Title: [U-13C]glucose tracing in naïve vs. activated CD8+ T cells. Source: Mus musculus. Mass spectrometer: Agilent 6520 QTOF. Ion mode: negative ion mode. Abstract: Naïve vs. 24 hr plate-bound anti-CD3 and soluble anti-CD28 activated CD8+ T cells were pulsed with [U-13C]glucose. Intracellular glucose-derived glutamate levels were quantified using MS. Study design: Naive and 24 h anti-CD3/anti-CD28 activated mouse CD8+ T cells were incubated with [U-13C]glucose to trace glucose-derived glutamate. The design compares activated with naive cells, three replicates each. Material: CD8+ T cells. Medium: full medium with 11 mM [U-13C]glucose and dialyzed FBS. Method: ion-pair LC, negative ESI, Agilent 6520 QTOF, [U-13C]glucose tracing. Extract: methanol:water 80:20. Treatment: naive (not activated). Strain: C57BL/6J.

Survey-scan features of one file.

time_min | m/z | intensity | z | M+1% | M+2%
1.37 | 223.013 | 1.3e3 | - | - | -
1.37 | 289.008 | 1.2e3 | - | - | -
1.37 | 511.017 | 1.1e3 | - | - | -
1.37 | 264.998 | 1.4e3 | - | - | -
1.37 | 441.005 | 1.3e3 | - | - | -
1.37 | 317.002 | 1.3e3 | - | - | -
1.37 | 273.016 | 1.3e3 | - | - | -
1.37 | 505.013 | 1.2e3 | - | - | -
1.38 | 413.007 | 1.1e3 | - | - | -
1.38 | 345.005 | 1.3e3 | - | - | -
1.39 | 439.011 | 1.3e3 | - | - | -
1.39 | 316.996 | 1.3e3 | - | - | -
1.40 | 315.001 | 1.1e3 | - | - | -
1.40 | 441.012 | 1.1e3 | - | - | -
1.40 | 268.994 | 2.0e3 | - | - | -
1.41 | 433.018 | 1.2e3 | - | - | -
1.41 | 397.004 | 1.2e3 | - | - | -
1.42 | 301.002 | 1.3e3 | - | - | -
1.42 | 453.016 | 1.5e3 | - | - | -
1.42 | 251.001 | 1.2e3 | - | - | -
1.42 | 493.018 | 1.2e3 | - | - | -
1.43 | 226.146 | 2.4e3 | 1 | 17 | -
1.43 | 487.019 | 1.4e3 | - | - | -
1.43 | 381.007 | 1.4e3 | - | - | -
1.43 | 330.998 | 1.4e3 | - | - | -
1.43 | 431.014 | 1.3e3 | - | - | -
1.43 | 280.998 | 1.2e3 | - | - | -
1.43 | 318.999 | 1.7e3 | - | - | -
1.43 | 419.016 | 1.6e3 | - | - | -
1.43 | 287.002 | 1.3e3 | - | - | -
1.43 | 244.999 | 1.3e3 | - | - | -
1.43 | 246.998 | 1.2e3 | - | - | -
1.44 | 343.009 | 1.7e3 | - | - | -
1.44 | 369.004 | 1.7e3 | - | - | -
1.44 | 268.999 | 1.6e3 | - | - | -
1.44 | 449.018 | 1.4e3 | - | - | -
1.44 | 489.014 | 1.4e3 | - | - | -
1.44 | 417.015 | 1.3e3 | - | - | -
1.44 | 433.012 | 1.3e3 | - | - | -
1.44 | 383.010 | 1.3e3 | - | - | -
1.44 | 409.005 | 1.2e3 | - | - | -
1.44 | 321.007 | 1.1e3 | - | - | -
1.44 | 437.015 | 1.8e3 | - | - | -
1.44 | 405.014 | 1.7e3 | - | - | -
1.44 | 455.013 | 1.6e3 | - | - | -
1.44 | 389.009 | 1.4e3 | - | - | -
1.44 | 371.012 | 1.4e3 | - | - | -
1.44 | 399.010 | 1.3e3 | - | - | -
1.44 | 409.010 | 1.3e3 | - | - | -
1.44 | 501.022 | 1.3e3 | - | - | -
1.44 | 377.007 | 1.2e3 | - | - | -
1.44 | 335.002 | 1.2e3 | - | - | -
1.44 | 299.005 | 1.1e3 | - | - | -
1.44 | 385.007 | 1.1e3 | - | - | -
1.44 | 463.014 | 1.1e3 | - | - | -
1.44 | 475.019 | 1.1e3 | - | - | -
1.45 | 197.808 | 2.1e3 | - | - | -
1.45 | 341.005 | 2.0e3 | - | - | -
1.45 | 391.008 | 1.8e3 | - | - | -
1.45 | 357.007 | 1.7e3 | - | - | -
1.45 | 379.002 | 1.6e3 | - | - | -
1.45 | 195.811 | 1.6e3 | - | - | -
1.45 | 339.009 | 1.6e3 | - | - | -
1.45 | 309.004 | 1.4e3 | - | - | -
1.45 | 349.007 | 1.4e3 | - | - | -
1.45 | 218.993 | 1.4e3 | - | - | -
1.45 | 291.010 | 1.4e3 | - | - | -
1.45 | 435.014 | 1.4e3 | - | - | -
1.45 | 473.011 | 1.4e3 | - | - | -
1.45 | 445.015 | 1.4e3 | - | - | -
1.45 | 305.011 | 1.3e3 | - | - | -
1.45 | 301.005 | 1.3e3 | - | - | -
1.45 | 329.000 | 1.3e3 | - | - | -
1.45 | 345.010 | 1.2e3 | - | - | -
1.45 | 365.015 | 1.2e3 | - | - | -
1.45 | 347.002 | 1.2e3 | - | - | -
1.45 | 411.010 | 1.1e3 | - | - | -
1.45 | 503.019 | 1.1e3 | - | - | -
1.45 | 443.016 | 1.1e3 | - | - | -
1.45 | 177.000 | 1.1e3 | - | - | -
1.45 | 373.008 | 2.1e3 | - | - | -
1.45 | 343.005 | 2.0e3 | - | - | -
1.45 | 375.006 | 1.8e3 | - | - | -
1.45 | 423.009 | 1.7e3 | - | - | -
1.45 | 351.003 | 1.7e3 | - | - | -
1.45 | 278.987 | 1.6e3 | - | - | -
1.45 | 323.009 | 1.6e3 | - | - | -
1.45 | 337.010 | 1.6e3 | - | - | -
1.45 | 415.013 | 1.5e3 | - | - | -
1.45 | 441.008 | 1.4e3 | - | - | -
1.45 | 443.009 | 1.4e3 | - | - | -
1.45 | 439.016 | 1.4e3 | - | - | -
1.45 | 471.015 | 1.4e3 | - | - | -
1.45 | 407.011 | 1.4e3 | - | - | -
1.45 | 469.020 | 1.3e3 | - | - | -
1.45 | 383.015 | 1.2e3 | - | - | -
1.45 | 421.014 | 1.2e3 | - | - | -
1.45 | 447.016 | 1.2e3 | - | - | -
1.45 | 273.011 | 1.2e3 | - | - | -
1.45 | 483.019 | 1.2e3 | - | - | -
